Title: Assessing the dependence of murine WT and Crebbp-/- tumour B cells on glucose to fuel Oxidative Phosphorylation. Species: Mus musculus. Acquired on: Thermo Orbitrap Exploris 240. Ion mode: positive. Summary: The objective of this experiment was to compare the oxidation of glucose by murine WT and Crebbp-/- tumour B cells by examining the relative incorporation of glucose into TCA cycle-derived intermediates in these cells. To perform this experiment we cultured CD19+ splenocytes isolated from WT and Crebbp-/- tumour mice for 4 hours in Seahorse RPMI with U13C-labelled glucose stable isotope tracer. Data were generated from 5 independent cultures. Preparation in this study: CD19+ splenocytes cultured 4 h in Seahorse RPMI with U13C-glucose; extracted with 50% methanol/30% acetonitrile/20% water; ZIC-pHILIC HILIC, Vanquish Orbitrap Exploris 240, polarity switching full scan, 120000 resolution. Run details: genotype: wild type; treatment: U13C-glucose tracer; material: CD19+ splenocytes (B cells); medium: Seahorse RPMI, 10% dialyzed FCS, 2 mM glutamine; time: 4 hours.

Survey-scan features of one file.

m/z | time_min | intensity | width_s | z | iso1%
258.153 | 18.64 | 3.9e4 | 30 | - | -
212.102 | 18.73 | 3.9e5 | 36 | - | -
301.147 | 18.74 | 2.3e5 | 183 | - | -
102.055 | 18.76 | 3.0e5 | 4 | - | -
212.106 | 18.76 | 1.0e5 | 15 | - | -
212.110 | 18.79 | 4.2e4 | 20 | - | -
300.645 | 18.81 | 8.3e5 | 227 | - | -
462.147 | 18.83 | 8.1e4 | 154 | - | -
102.055 | 18.90 | 3.1e5 | 8 | - | -
94.065 | 18.91 | 4.5e4 | 12 | - | -
280.121 | 18.95 | 1.1e5 | 30 | - | -
139.018 | 18.98 | 1.7e5 | 92 | - | -
97.991 | 18.99 | 3.2e5 | 29 | - | -
72.081 | 18.99 | 4.9e4 | 17 | - | -
102.055 | 19.01 | 3.2e5 | 16 | - | -
84.044 | 19.01 | 8.2e4 | 149 | - | -
250.042 | 19.01 | 3.9e4 | 40 | - | -
290.035 | 19.03 | 1.5e5 | 174 | - | -
275.091 | 19.03 | 7.6e4 | 118 | - | -
407.187 | 19.03 | 5.2e4 | 30 | - | -
175.133 | 19.03 | 4.6e4 | 59 | - | -
118.086 | 19.04 | 4.5e5 | 20 | - | -
215.094 | 19.04 | 1.6e5 | 25 | - | -
554.176 | 19.08 | 6.5e4 | 22 | - | -
291.069 | 19.09 | 1.3e5 | 130 | - | -
656.253 | 19.09 | 5.7e4 | 13 | - | -
76.076 | 19.09 | 4.9e4 | 23 | - | -
275.258 | 19.09 | 4.2e4 | 5 | - | -
354.211 | 19.09 | 4.2e4 | 11 | - | -
102.091 | 19.09 | 4.0e4 | 35 | - | -
194.118 | 19.11 | 9.1e5 | 24 | 1 | 3
296.052 | 19.11 | 1.1e5 | 25 | - | -
328.011 | 19.11 | 7.6e4 | 18 | - | -
168.946 | 19.11 | 6.0e4 | 22 | - | -
339.264 | 19.11 | 4.8e4 | 14 | - | -
293.222 | 19.11 | 4.7e4 | 13 | - | -
257.153 | 19.11 | 4.7e4 | 17 | - | -
395.999 | 19.11 | 3.9e4 | 13 | - | -
196.170 | 19.11 | 3.8e4 | 4 | - | -
149.023 | 19.13 | 1.1e5 | 19 | - | -
356.006 | 19.13 | 8.4e4 | 30 | - | -
325.310 | 19.13 | 7.4e4 | 16 | - | -
258.243 | 19.13 | 5.1e4 | 17 | - | -
227.128 | 19.13 | 5.0e4 | 21 | - | -
234.918 | 19.13 | 4.4e4 | 11 | - | -
185.092 | 19.13 | 4.0e4 | 24 | - | -
226.993 | 19.13 | 4.0e4 | 16 | - | -
113.060 | 19.13 | 3.9e4 | 8 | - | -
212.103 | 19.14 | 2.7e5 | 5 | - | -
128.954 | 19.14 | 2.0e5 | 26 | - | -
616.288 | 19.14 | 7.1e4 | 15 | - | -
461.139 | 19.14 | 6.0e4 | 14 | - | -
177.055 | 19.14 | 5.8e4 | 21 | - | -
212.139 | 19.14 | 5.2e4 | 14 | - | -
193.095 | 19.16 | 1.6e5 | 196 | - | -
212.033 | 19.16 | 1.5e5 | 28 | - | -
339.621 | 19.16 | 8.8e4 | 25 | - | -
251.054 | 19.16 | 6.1e4 | 21 | - | -
201.112 | 19.16 | 4.8e4 | 12 | - | -
628.195 | 19.16 | 4.8e4 | 22 | - | -
236.073 | 19.17 | 2.3e5 | 23 | - | -
274.057 | 19.17 | 8.8e4 | 160 | - | -
545.999 | 19.17 | 7.6e4 | 23 | - | -
212.108 | 19.17 | 5.9e4 | 17 | - | -
362.023 | 19.19 | 5.1e4 | 12 | - | -
421.174 | 19.21 | 1.4e5 | 21 | - | -
216.066 | 19.21 | 9.1e4 | 25 | - | -
467.147 | 19.21 | 7.1e4 | 22 | - | -
658.511 | 19.21 | 6.4e4 | 13 | - | -
308.197 | 19.21 | 6.1e4 | 19 | - | -
251.000 | 19.21 | 5.2e4 | 15 | - | -
389.112 | 19.21 | 4.9e4 | 18 | - | -
541.044 | 19.21 | 4.7e4 | 15 | - | -
295.263 | 19.21 | 4.1e4 | 18 | - | -
365.207 | 19.22 | 5.4e5 | 23 | 1 | 23
438.379 | 19.22 | 2.0e5 | 19 | 1 | 25
220.133 | 19.22 | 1.9e5 | 20 | - | -
255.232 | 19.22 | 1.8e5 | 18 | - | -
328.202 | 19.22 | 1.7e5 | 18 | - | -
227.200 | 19.22 | 1.6e5 | 18 | - | -
526.432 | 19.22 | 1.4e5 | 18 | - | -
452.395 | 19.22 | 1.3e5 | 18 | - | -
408.369 | 19.22 | 1.3e5 | 20 | - | -
199.169 | 19.22 | 1.2e5 | 21 | - | -
614.484 | 19.22 | 1.0e5 | 17 | - | -
311.294 | 19.22 | 9.4e4 | 15 | - | -
222.149 | 19.22 | 9.3e4 | 19 | - | -
239.201 | 19.22 | 8.8e4 | 21 | - | -
286.274 | 19.22 | 8.4e4 | 15 | - | -
468.390 | 19.22 | 8.4e4 | 22 | - | -
540.447 | 19.22 | 8.2e4 | 19 | - | -
372.319 | 19.22 | 8.2e4 | 18 | - | -
388.212 | 19.22 | 8.1e4 | 20 | - | -
272.258 | 19.22 | 7.9e4 | 17 | - | -
482.363 | 19.22 | 7.3e4 | 9 | - | -
330.264 | 19.22 | 7.3e4 | 19 | - | -
301.180 | 19.22 | 7.0e4 | 12 | - | -
512.416 | 19.22 | 6.3e4 | 20 | - | -
282.279 | 19.22 | 6.0e4 | 17 | - | -
600.468 | 19.22 | 5.7e4 | 17 | - | -
259.169 | 19.22 | 5.6e4 | 11 | - | -
287.222 | 19.22 | 5.4e4 | 15 | - | -
298.163 | 19.22 | 5.2e4 | 24 | - | -
284.197 | 19.22 | 5.1e4 | 21 | - | -
259.190 | 19.22 | 5.1e4 | 17 | - | -
264.159 | 19.22 | 5.1e4 | 19 | - | -
227.103 | 19.22 | 5.0e4 | 22 | - | -
584.474 | 19.22 | 4.9e4 | 20 | - | -
244.227 | 19.22 | 4.6e4 | 17 | - | -
253.253 | 19.22 | 4.0e4 | 9 | - | -
355.368 | 19.22 | 4.0e4 | 13 | - | -
285.181 | 19.22 | 3.8e4 | 19 | - | -
327.008 | 19.24 | 7.7e5 | 18 | - | -
329.005 | 19.24 | 7.4e5 | 17 | 1 | 9
336.326 | 19.24 | 3.3e5 | 17 | 1 | 23
172.133 | 19.24 | 3.2e5 | 20 | - | -
279.159 | 19.24 | 3.0e5 | 18 | 1 | 19
316.285 | 19.24 | 3.0e5 | 18 | 1 | 20
353.207 | 19.24 | 2.7e5 | 21 | - | -
394.353 | 19.24 | 2.6e5 | 20 | 1 | 20
343.154 | 19.24 | 2.5e5 | 11 | 1 | 19
269.248 | 19.24 | 2.4e5 | 18 | 1 | 22
611.185 | 19.24 | 2.3e5 | 26 | - | -
350.327 | 19.24 | 2.2e5 | 18 | 1 | 17
406.222 | 19.24 | 2.2e5 | 20 | 1 | 24
220.170 | 19.24 | 2.0e5 | 17 | - | -
332.149 | 19.24 | 2.0e5 | 19 | 1 | 24
686.201 | 19.24 | 2.0e5 | 15 | - | -
370.234 | 19.24 | 1.9e5 | 23 | 1 | 25
360.181 | 19.24 | 1.8e5 | 17 | 1 | 22
211.169 | 19.24 | 1.7e5 | 21 | - | -
241.216 | 19.24 | 1.7e5 | 18 | - | -
298.274 | 19.24 | 1.7e5 | 17 | - | -
316.188 | 19.24 | 1.6e5 | 17 | - | -
278.212 | 19.24 | 1.6e5 | 16 | - | -
236.201 | 19.24 | 1.5e5 | 17 | - | -
256.059 | 19.24 | 1.5e5 | 28 | - | -
336.181 | 19.24 | 1.2e5 | 11 | - | -
243.207 | 19.24 | 1.2e5 | 18 | - | -
314.269 | 19.24 | 1.2e5 | 17 | - | -
149.060 | 19.24 | 1.2e5 | 19 | - | -
424.363 | 19.24 | 1.2e5 | 19 | - | -
213.185 | 19.24 | 1.1e5 | 20 | - | -
286.238 | 19.24 | 1.1e5 | 17 | - | -
364.342 | 19.24 | 1.1e5 | 18 | - | -
256.264 | 19.24 | 1.1e5 | 15 | - | -
570.458 | 19.24 | 1.1e5 | 18 | - | -
423.249 | 19.24 | 1.0e5 | 20 | - | -
335.158 | 19.24 | 9.9e4 | 21 | - | -
286.201 | 19.24 | 9.5e4 | 19 | - | -
234.185 | 19.24 | 9.2e4 | 16 | - | -
306.300 | 19.24 | 8.4e4 | 17 | - | -
300.290 | 19.24 | 8.2e4 | 17 | - | -
304.248 | 19.24 | 8.1e4 | 18 | - | -
663.454 | 19.24 | 8.0e4 | 11 | - | -
175.148 | 19.24 | 7.7e4 | 11 | - | -
265.216 | 19.24 | 7.1e4 | 10 | - | -
336.311 | 19.24 | 7.1e4 | 19 | - | -
253.180 | 19.24 | 6.8e4 | 10 | - | -
249.127 | 19.24 | 6.7e4 | 16 | - | -
421.234 | 19.24 | 6.7e4 | 18 | - | -
283.165 | 19.24 | 6.6e4 | 21 | - | -
289.274 | 19.24 | 6.4e4 | 18 | - | -
242.211 | 19.24 | 6.1e4 | 20 | - | -
399.108 | 19.24 | 5.4e4 | 20 | - | -
252.049 | 19.24 | 5.1e4 | 15 | - | -
441.298 | 19.24 | 5.0e4 | 11 | - | -
228.203 | 19.24 | 4.9e4 | 10 | - | -
257.211 | 19.24 | 4.7e4 | 26 | - | -
353.342 | 19.24 | 4.7e4 | 8 | - | -
402.251 | 19.24 | 4.6e4 | 23 | - | -
492.324 | 19.24 | 4.5e4 | 19 | - | -
325.274 | 19.24 | 4.3e4 | 17 | - | -
252.997 | 19.24 | 4.1e4 | 8 | - | -
277.155 | 19.24 | 3.9e4 | 22 | - | -
109.101 | 19.24 | 3.8e4 | 12 | - | -
391.284 | 19.25 | 5.4e5 | 19 | 1 | 30
419.316 | 19.25 | 2.6e5 | 20 | 1 | 29
208.170 | 19.25 | 2.2e5 | 18 | - | -
163.075 | 19.25 | 2.0e5 | 20 | - | -
680.481 | 19.25 | 1.9e5 | 12 | - | -
256.227 | 19.25 | 1.8e5 | 19 | - | -
482.405 | 19.25 | 1.7e5 | 19 | 1 | 32
275.175 | 19.25 | 1.3e5 | 18 | - | -
283.263 | 19.25 | 1.2e5 | 18 | - | -
284.295 | 19.25 | 1.2e5 | 16 | - | -
496.421 | 19.25 | 1.2e5 | 18 | - | -
388.342 | 19.25 | 1.1e5 | 20 | - | -
428.276 | 19.25 | 1.1e5 | 19 | - | -
200.165 | 19.25 | 1.0e5 | 18 | - | -
297.279 | 19.25 | 1.0e5 | 19 | - | -
290.269 | 19.25 | 9.9e4 | 16 | - | -
222.185 | 19.25 | 8.9e4 | 17 | - | -
420.332 | 19.25 | 8.2e4 | 11 | - | -
229.180 | 19.25 | 8.1e4 | 18 | - | -
251.201 | 19.25 | 7.6e4 | 19 | - | -
299.258 | 19.25 | 7.6e4 | 19 | - | -
281.248 | 19.25 | 7.5e4 | 19 | - | -
294.134 | 19.25 | 7.3e4 | 11 | - | -
330.218 | 19.25 | 7.3e4 | 18 | - | -
